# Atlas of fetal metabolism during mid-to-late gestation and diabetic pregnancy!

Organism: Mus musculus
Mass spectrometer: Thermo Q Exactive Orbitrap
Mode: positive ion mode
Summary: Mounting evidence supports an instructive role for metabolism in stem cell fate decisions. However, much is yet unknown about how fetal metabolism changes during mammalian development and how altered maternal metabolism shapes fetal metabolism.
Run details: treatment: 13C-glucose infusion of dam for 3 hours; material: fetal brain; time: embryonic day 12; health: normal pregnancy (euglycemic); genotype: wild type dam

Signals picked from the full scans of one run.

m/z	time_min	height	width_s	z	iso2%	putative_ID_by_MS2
160.157	6.25	3.4e5	22	-	-
197.089	6.25	3.4e5	22	-	-
162.112	6.30	2.2e8	19	1	1	C7H16NO3+
160.132	6.30	5.7e7	25	1	2
146.117	6.30	2.7e6	25	1	-	C7H16NO2+
385.126	6.30	2.4e6	22	1	3	C14H20N6O5S [M+H]+
175.107	6.35	4.2e6	25	1	-
247.056	6.40	4.5e5	19	-	-
160.154	6.40	3.0e5	28	-	-
596.213	6.40	2.9e5	22	1	-
104.071	6.46	2.4e6	48	1	-
162.091	6.46	7.6e5	13	-	-
202.070	6.51	8.7e5	22	-	-
284.132	6.51	6.1e5	22	1	8
322.105	6.56	1.1e6	19	1	4
132.065	6.56	2.8e5	10	-	-
713.063	6.56	2.6e5	13	-	-
244.047	6.67	3.9e5	23	1	6
315.157	6.67	3.1e5	45	-	-
134.081	6.72	5.3e5	26	1	-
229.117	6.72	4.5e5	45	-	-
212.094	6.77	2.5e7	48	1	5	C7H18NO4S+
191.102	6.77	6.8e5	23	1	-
148.096	6.77	3.8e5	26	1	-
205.067	6.77	3.1e5	22	1	-
194.065	6.77	2.4e5	23	-	-
120.050	6.77	2.4e5	23	-	-
120.065	6.83	2.6e7	19	1	1	C4H10NO3+
102.055	6.83	1.5e6	19	1	-
121.068	6.83	1.1e6	19	1	-
331.151	6.83	6.2e5	23	1	4
74.060	6.83	5.0e5	19	-	-
276.190	6.83	3.9e5	19	1	-
290.133	6.83	3.9e5	19	1	7
263.072	6.88	4.9e5	13	-	-
120.079	6.88	2.5e5	16	-	-
245.079	6.99	7.3e5	19	1	-
170.057	6.99	6.2e5	19	-	-
118.086	7.04	1.1e6	40	-	-
336.085	7.04	4.6e5	22	1	-
132.065	7.09	7.0e6	18	1	-
362.081	7.09	1.4e6	21	1	-
258.063	7.09	1.1e6	21	1	-
284.105	7.09	9.6e5	18	1	-
167.048	7.09	6.5e5	21	-	-
126.006	7.09	4.9e5	31	-	-
258.090	7.09	4.4e5	15	-	-
258.220	7.09	4.0e5	15	-	-
361.085	7.09	3.5e5	21	-	-
258.054	7.09	2.7e5	15	-	-
258.108	7.15	1.6e8	18	1	1
126.021	7.15	5.6e7	25	1	5
251.035	7.15	1.3e7	18	1	8
143.048	7.15	4.4e6	25	1	5
108.011	7.15	2.0e6	21	-	-
376.049	7.15	2.0e6	15	1	12
261.119	7.15	7.1e5	18	-	-
501.063	7.15	7.0e5	18	1	17
259.106	7.15	6.1e5	21	-	-
148.003	7.15	5.7e5	38	-	-
626.077	7.15	4.7e5	18	1	25
262.101	7.15	4.6e5	18	-	-
127.021	7.15	4.4e5	21	-	-
393.076	7.15	3.9e5	15	-	-
518.089	7.15	3.8e5	18	-	-
124.998	7.15	3.7e5	18	-	-
90.055	7.20	1.2e7	15	1	7
93.065	7.20	2.8e6	12	-	-
132.069	7.20	1.6e6	25	-	-
132.035	7.20	1.1e6	12	-	-
258.157	7.20	7.6e5	15	-	-
465.096	7.20	7.1e5	15	1	-
126.007	7.20	4.3e5	18	-	-
126.038	7.20	3.9e5	18	-	-
257.995	7.20	2.7e5	25	-	-
590.110	7.20	2.6e5	21	1	-
215.068	7.24	4.3e6	18	1	6
132.059	7.24	3.4e6	12	-	-
149.082	7.24	2.2e6	9	-	-
389.177	7.24	1.6e6	18	1	-
132.116	7.24	1.4e6	12	-	-
218.078	7.24	8.9e5	18	-	-
90.055	7.29	1.2e7	25	1	7
133.073	7.29	5.9e6	15	1	-
132.092	7.29	5.1e6	28	1	-
130.049	7.29	5.0e6	12	-	-
132.071	7.29	3.4e6	15	-	-
132.080	7.29	2.9e6	22	-	-
132.067	7.29	2.9e6	18	-	-
132.054	7.29	1.1e6	12	-	-
132.084	7.29	8.9e5	16	-	-
132.076	7.35	5.4e8	25	1	-
133.079	7.35	2.4e7	25	1	-
263.145	7.35	4.2e6	16	1	-	C8H19N6O4+
72.055	7.35	2.5e5	18	-	-
132.060	7.40	5.2e6	16	1	4
132.071	7.40	4.1e6	19	-	-
132.072	7.40	3.5e6	13	-	-
110.027	7.40	3.2e6	16	-	-
132.116	7.40	2.6e6	16	1	-
343.162	7.40	9.9e5	25	1	-
114.066	7.40	9.0e5	25	-	-
132.090	7.40	8.6e5	22	-	-
132.087	7.40	8.3e5	25	-	-
147.096	7.40	3.8e5	13	-	-
235.040	7.40	3.6e5	22	-	-
147.069	7.40	3.4e5	25	-	-
664.112	7.46	2.4e6	22	1	15
332.560	7.46	1.1e6	22	2	-
348.068	7.46	1.0e6	25	1	-
230.094	7.46	8.4e5	27	1	7	Ergothioneine, C9H15N3O2S [M+H]+
147.071	7.46	6.3e5	22	-	-
147.055	7.46	6.0e5	25	-	-
217.128	7.46	3.8e5	25	-	-
147.123	7.46	3.5e5	22	-	-
129.065	7.46	3.1e5	22	-	-
147.076	7.51	6.3e7	27	1	10	Glutamine, C5H10N2O3 [M+H]+
130.049	7.51	8.0e6	18	1	2
133.060	7.51	3.9e6	24	1	-
150.086	7.51	1.3e6	24	1	-
293.144	7.51	3.8e5	18	1	28
147.094	7.56	6.5e5	15	-	-
148.073	7.56	5.1e5	27	1	-
147.070	7.56	4.3e5	15	-	-
147.058	7.56	3.5e5	24	-	-
473.117	7.56	2.5e5	21	-	-
156.076	7.61	7.3e6	24	-	-	C6H9N3O2 [M+H]+
190.117	7.61	6.0e5	18	-	-
110.071	7.61	3.5e5	21	-	-
358.162	7.61	3.5e5	18	-	-
147.028	7.61	2.4e5	18	-	-
308.089	7.65	1.8e6	21	1	-
446.184	7.65	1.5e6	18	1	-	C16H32NO13+
146.092	7.65	5.3e5	18	-	-
278.123	7.65	3.4e5	21	1	-
104.070	7.70	1.3e7	12	1	9
288.073	7.70	2.5e5	24	1	-
118.086	7.75	1.1e6	36	-	-
315.156	7.75	9.3e5	27	1	-
190.070	7.75	5.8e5	21	-	-
149.063	7.80	1.0e7	18	-	-
184.043	7.80	3.2e6	36	1	-
216.062	7.80	2.6e6	21	1	-
87.044	7.80	8.0e5	24	-	-
86.060	7.80	7.5e5	21	-	-
315.141	7.80	5.5e5	21	-	-
146.117	7.80	4.0e5	18	-	-
124.999	7.80	3.7e5	12	-	-
339.141	7.80	2.8e5	33	-	-
184.138	7.85	2.4e6	18	1	-
184.079	7.85	1.9e6	33	1	-
106.050	7.85	1.7e6	24	1	4
184.038	7.85	1.2e6	30	-	-
399.127	7.85	9.5e5	21	1	-
184.093	7.85	6.9e5	24	-	-
184.086	7.85	6.5e5	33	-	-
148.041	7.85	2.9e5	24	-	-
148.066	7.85	2.8e5	27	-	-
148.107	7.85	2.5e5	24	-	-
367.065	7.85	2.4e5	21	-	-
184.072	7.90	5.2e8	27	1	1	C5H15NO4P+
367.137	7.90	5.7e7	21	1	2	C10H29N2O8P2+
148.060	7.90	4.3e7	27	-	-	glutamic acid, C5H9NO4 [M+H]+
150.066	7.90	1.1e7	27	1	7
550.202	7.90	1.0e6	15	1	-
98.983	7.90	4.1e5	12	-	-
102.055	7.90	4.1e5	27	-	-
578.224	7.90	2.7e5	18	-	-
184.069	7.95	8.5e6	30	1	-
184.046	7.95	4.0e6	24	1	-
184.005	7.95	2.6e6	24	1	-
184.089	7.95	1.3e6	27	-	-
184.096	7.95	1.2e6	18	1	-
184.059	7.95	1.1e6	21	-	-
106.077	7.95	1.1e6	12	-	-
367.057	7.95	3.0e5	21	-	-
367.156	7.95	3.0e5	21	-	-
367.216	7.95	2.7e5	24	-	-
395.159	8.00	2.1e6	33	1	3
76.040	8.00	1.2e6	24	-	-
184.083	8.00	1.2e6	27	1	-
184.141	8.00	1.1e6	21	1	-
427.104	8.00	1.0e6	30	-	-
136.051	8.00	5.7e5	12	-	-
389.119	8.00	5.2e5	21	1	-
162.075	8.10	7.4e6	22	1	2
184.008	8.10	1.3e6	15	-	-
206.054	8.10	1.0e6	37	-	-
144.065	8.10	5.1e5	25	-	-
158.044	8.10	3.9e5	22	-	-
428.177	8.10	3.0e5	15	1	-
134.044	8.15	6.0e6	19	-	-
176.055	8.15	3.5e6	22	1	5
176.102	8.15	1.7e6	22	1	-
135.048	8.15	1.3e6	22	-	-
136.051	8.15	9.4e5	12	-	-
245.112	8.15	3.8e5	22	1	-
168.043	8.15	3.3e5	22	-	-
159.076	8.15	2.5e5	22	-	-
399.142	8.21	3.3e6	22	1	4	S-adenosyl-L-methionine, C15H22N6O5S [M+H]+
118.061	8.21	9.4e5	18	-	-
262.049	8.26	2.9e6	58	1	3
489.112	8.26	7.2e5	19	1	5	Citicoline, C14H26N4O11P2 [M+H]+
173.020	8.31	8.3e5	19	1	-
276.117	8.31	5.9e5	19	1	-
118.086	8.36	9.7e5	35	-	-
395.107	8.42	1.3e6	19	1	3
231.096	8.42	5.9e5	22	1	-
234.024	8.42	3.0e5	22	-	-
212.042	8.47	4.0e7	19	1	1
423.076	8.47	4.5e6	13	1	2
423.128	8.47	1.4e6	16	1	5
132.076	8.47	1.0e6	19	-	-
634.111	8.47	7.3e5	16	1	-
213.039	8.47	4.4e5	16	-	-
290.019	8.47	3.5e5	16	-	-
191.065	8.47	3.3e5	19	1	-
819.120	8.47	3.1e5	16	1	16
325.041	8.47	2.7e5	22	1	-
608.085	8.52	1.6e6	19	1	13
625.112	8.52	7.0e5	19	1	13
204.086	8.52	4.5e5	16	-	-
639.069	8.52	2.7e5	16	1	-
428.034	8.57	1.9e6	22	1	5
192.032	8.57	1.2e6	22	1	7
195.042	8.57	2.6e5	22	-	-
353.060	8.63	1.7e6	16	1	-
400.143	8.63	4.1e5	25	-	-
494.078	8.68	3.0e5	16	-	-
142.026	8.73	1.3e7	22	1	1
156.076	8.73	6.5e6	32	1	1	C6H9N3O2 [M+H]+
353.112	8.73	6.6e5	22	1	5
325.091	8.73	3.5e5	19	1	-
283.044	8.78	1.8e6	19	1	2	C4H17N2O8P2+
424.062	8.78	6.9e5	19	1	2
118.086	8.84	9.1e5	16	-	-
234.076	8.84	2.9e5	61	1	-
164.007	8.89	3.5e5	35	-	-
338.074	8.94	2.4e5	19	1	-
118.086	9.05	9.0e5	52	-	-
203.052	9.11	1.9e6	19	1	-
447.065	9.11	9.8e5	19	1	5	C11H21N4O11P2+
198.096	9.11	9.2e5	19	1	-
244.078	9.11	6.1e5	19	1	-
227.222	9.16	2.5e5	39	1	-
191.065	9.22	3.0e5	19	1	-
291.128	9.38	3.8e5	16	1	13	Argininosuccinic acid, C10H18N4O6 [M+H]+
584.086	9.43	7.1e5	19	1	27	Uridine diphosphate glucose, C15H24N2O17P2 [M+NH4]+
405.007	9.43	3.1e5	22	1	8
194.084	9.48	5.4e5	628	-	-
239.138	9.48	4.8e5	583	1	-	C12H19N2O3+
212.094	9.54	2.6e7	174	1	5	C7H18NO4S+
422.034	9.54	3.4e5	26	1	10
508.000	9.59	7.3e6	22	1	6
570.996	9.59	1.6e6	22	1	16
529.967	9.59	7.9e5	22	1	16
177.050	9.59	7.7e5	16	-	-
525.027	9.59	4.9e5	22	1	6
178.053	9.59	2.8e5	16	-	-
134.044	9.59	2.6e5	16	-	-
243.073	9.70	4.0e5	35	-	-
375.112	9.70	3.2e5	16	1	-
278.062	9.70	2.5e5	19	1	14
175.143	9.80	6.8e5	26	1	-
304.160	9.80	2.4e5	23	1	-
305.096	9.91	3.6e6	19	1	3
327.078	9.91	6.3e5	20	1	-	C11H16N2NaO8+
408.159	9.91	5.5e5	19	1	4
631.167	9.91	2.6e5	13	1	-
118.086	10.07	9.0e5	442	-	-	C5H12NO2+
613.156	10.13	1.1e7	16	1	11
307.082	10.13	5.7e6	16	2	-
635.138	10.13	5.9e5	23	1	11
308.080	10.13	3.2e5	16	2	-
104.107	10.18	3.7e6	10	-	-
309.164	10.18	3.1e5	20	1	-
203.149	10.29	3.3e6	23	1	1
104.107	10.40	1.7e7	27	1	-
105.110	10.40	9.8e5	27	1	-
104.109	10.51	2.7e5	20	1	14
502.000	10.62	1.5e6	20	1	10
484.973	10.62	4.1e5	20	1	11
547.969	10.62	2.8e5	26	1	14
444.029	10.62	2.6e5	23	1	7
210.060	10.73	9.2e5	20	-	-
211.063	10.73	2.6e5	20	-	-
212.068	10.73	2.6e5	20	1	10
215.015	10.79	6.9e5	23	-	-
483.989	10.96	5.0e5	24	1	4
189.159	11.01	1.3e6	20	1	-	C9H21N2O2+
306.091	11.07	4.5e5	17	1	-	C10H16N3O8+
191.138	11.07	4.1e5	21	1	-
115.086	11.19	3.5e5	28	1	-
133.097	11.25	4.2e6	28	1	2
116.070	11.25	9.8e5	28	1	2	C5H10NO2+
134.100	11.25	3.0e5	28	-	-
189.134	11.59	5.4e5	24	1	-	Targinine, C7H16N4O2 [M+H]+
523.995	11.65	2.4e5	28	1	8
161.128	11.71	2.1e6	28	1	-	N-Methyllysine, C7H16N2O2 [M+H]+
169.094	12.34	7.6e5	17	-	-
358.198	12.40	1.9e6	27	1	3
293.217	12.40	3.1e5	17	1	-
147.112	12.46	2.6e7	26	1	-
130.086	12.46	1.5e6	23	1	-	C6H12NO2+
468.180	12.51	2.5e6	16	1	6	C17H30N3O12+
104.070	12.51	9.2e5	13	-	-
304.064	12.51	2.8e5	20	1	-
322.075	12.57	8.3e6	20	1	4	C11H16NO10+
344.057	12.57	1.6e6	23	1	4	C11H15NNaO10+
171.112	12.57	1.0e6	331	-	-	C8H15N2O2+
665.125	12.57	5.7e5	16	1	12
555.144	12.57	3.4e5	20	1	5
360.031	12.57	2.6e5	20	1	-
246.180	12.62	1.0e6	23	1	-	C11H24N3O3+
175.118	13.00	2.8e7	19	1	-
176.116	13.00	4.0e5	33	1	-
197.100	13.00	3.7e5	27	1	-	C6H14N4NaO2+
386.204	13.00	2.5e5	29	1	-
175.143	13.05	2.5e5	27	1	-
189.134	13.56	4.3e6	28	1	-	Homoarginine, C7H16N4O2 [M+H]+
257.931	13.86	2.7e5	28	-	-
171.112	17.28	4.7e5	48	-	-	C8H15N2O2+
158.164	18.04	2.9e5	69	1	-	C8H20N3+
118.086	18.15	6.2e5	326	-	-	C5H12NO2+
234.076	18.26	5.7e5	473	-	-
168.945	18.32	3.3e6	24	1	1
234.917	18.32	1.3e6	24	1	1
296.916	18.32	7.2e5	24	1	2
274.909	18.32	5.9e5	28	1	2
318.898	18.32	4.5e5	35	1	2
274.935	18.32	4.1e5	24	1	-
380.898	18.32	3.1e5	31	1	-
358.916	18.32	2.4e5	24	1	-
128.953	18.38	7.0e6	24	1	1
106.971	18.38	4.6e5	24	-	-
184.919	18.61	6.6e5	21	-	-
144.927	18.67	2.7e6	31	1	7
94.930	18.72	1.2e6	10	-	-
78.956	18.78	7.8e5	34	-	-
200.893	18.78	6.1e5	31	-	-
282.838	18.84	2.7e5	28	-	-
160.901	18.89	4.9e6	28	1	15
138.919	18.89	8.0e5	28	1	15
216.867	18.89	7.5e5	24	1	21
96.928	18.89	5.0e5	28	-	-
260.856	18.89	4.2e5	24	-	-
298.812	18.89	3.8e5	24	1	28
176.874	18.95	6.1e6	24	1	22
94.930	18.95	3.1e6	21	-	-
250.050	18.95	1.7e6	69	1	8	C7H17KNO4S+
276.830	18.95	5.2e5	21	1	28
338.830	18.95	3.0e5	21	1	30
232.841	18.95	2.9e5	21	-	-
171.112	21.97	5.1e5	278	-	-	C8H15N2O2+
212.094	22.83	1.0e7	221	1	5	C7H18NO4S+
234.076	22.83	6.2e5	173	1	-
276.194	22.88	4.4e5	23	1	-	C17H26NO2+
279.158	22.88	2.7e5	23	1	-
228.195	22.94	7.3e5	27	1	-	C13H26NO2+
313.142	22.94	6.2e5	20	1	2
202.179	23.16	5.5e5	38	1	-	4-Hydroxy-1-(2-hydroxyethyl)-2,2,6,6-tetramethylpiperidine, C11H23NO2 [M+H]+
274.272	23.16	2.8e5	18	1	-
